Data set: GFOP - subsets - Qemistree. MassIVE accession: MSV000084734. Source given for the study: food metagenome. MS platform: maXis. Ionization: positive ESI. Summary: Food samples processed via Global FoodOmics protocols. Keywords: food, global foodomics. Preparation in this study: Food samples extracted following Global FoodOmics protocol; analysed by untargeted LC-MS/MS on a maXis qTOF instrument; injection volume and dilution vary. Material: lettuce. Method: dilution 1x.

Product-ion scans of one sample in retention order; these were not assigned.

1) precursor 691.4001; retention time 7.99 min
337.1059: 9%; 376.2435: 11%; 413.1789: 16%; 415.1911: 4%; 519.2925: 10%; 691.4036: 100%

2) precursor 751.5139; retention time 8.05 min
148.9966: 4%; 247.2051: 4%; 493.3892: 8%; 494.3906: 3%; 497.3857: 3%; 576.5013: 4%; 577.5170: 14%; 578.5223: 8%; 579.5233: 3%; 751.5211: 100%

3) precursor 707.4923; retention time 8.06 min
707.4120: 4%; 707.4932: 100%

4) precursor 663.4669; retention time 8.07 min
622.0227: 3%; 663.4669: 100%

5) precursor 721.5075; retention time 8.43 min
148.9991: 6%; 313.2865: 5%; 335.2578: 5%; 551.5031: 18%; 552.5040: 6%; 577.5176: 7%; 599.4993: 6%; 721.5100: 100%

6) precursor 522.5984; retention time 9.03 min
520.5881: 6%; 522.5966: 100%

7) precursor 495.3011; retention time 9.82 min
337.1088: 4%; 495.3017: 100%

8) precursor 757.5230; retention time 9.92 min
135.1190: 2%; 184.0732: 100%; 185.0784: 9%; 186.0805: 2%; 335.1783: 3%; 575.5055: 9%; 576.5052: 5%; 577.5146: 2%; 629.4412: 21%; 629.5518: 6%; 630.4454: 8%; 630.5528: 2%; 631.4429: 3%; 631.5720: 6%; 647.4485: 2%; 755.4523: 26%; 757.5186: 79%

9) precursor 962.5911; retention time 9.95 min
681.3446: 9%; 682.3499: 4%; 683.3600: 6%; 684.3790: 2%; 959.5887: 1%; 962.5892: 100%

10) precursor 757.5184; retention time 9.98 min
137.0603: 2%; 184.0731: 100%; 185.0800: 6%; 239.2341: 2%; 263.2350: 2%; 335.2560: 2%; 337.1652: 4%; 575.5043: 9%; 576.5106: 3%; 629.4410: 17%; 629.5434: 4%; 630.4480: 6%; 630.5610: 2%; 631.5660: 3%; 632.5651: 3%; 754.5394: 2%; 755.4511: 22%; 755.5460: 3%; 757.5156: 69%

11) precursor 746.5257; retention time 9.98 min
115.0754: 7%; 117.0903: 8%; 148.9969: 100%; 195.0042: 75%; 233.1762: 9%; 263.2336: 9%; 265.2550: 14%; 313.2680: 7%; 387.2399: 10%; 389.2504: 8%; 445.2826: 7%; 447.3042: 10%; 448.2953: 6%; 467.2463: 7%; 469.2650: 6%; 505.3392: 7%; 551.5065: 13%; 552.5059: 8%; 563.3749: 7%; 575.5004: 16%; 576.5043: 9%; 577.5217: 62%; 578.5256: 22%; 599.5018: 14%; 600.5090: 11%; 601.5182: 26%; 602.5289: 10%; 603.5361: 27%; 604.5373: 14%; 621.4254: 9%; 621.4855: 48%; 622.4836: 15%; 623.4973: 20%; 625.5178: 26%; 737.4993: 6%; 743.4590: 6%

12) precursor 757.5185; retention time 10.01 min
124.9985: 2%; 148.9958: 3%; 184.0734: 100%; 185.0771: 3%; 277.1768: 3%; 573.4871: 3%; 575.5037: 10%; 576.5058: 3%; 615.4348: 2%; 629.4388: 13%; 629.5494: 7%; 630.4463: 4%; 630.5546: 2%; 631.5597: 7%; 633.4302: 4%; 755.4552: 14%; 757.5181: 40%
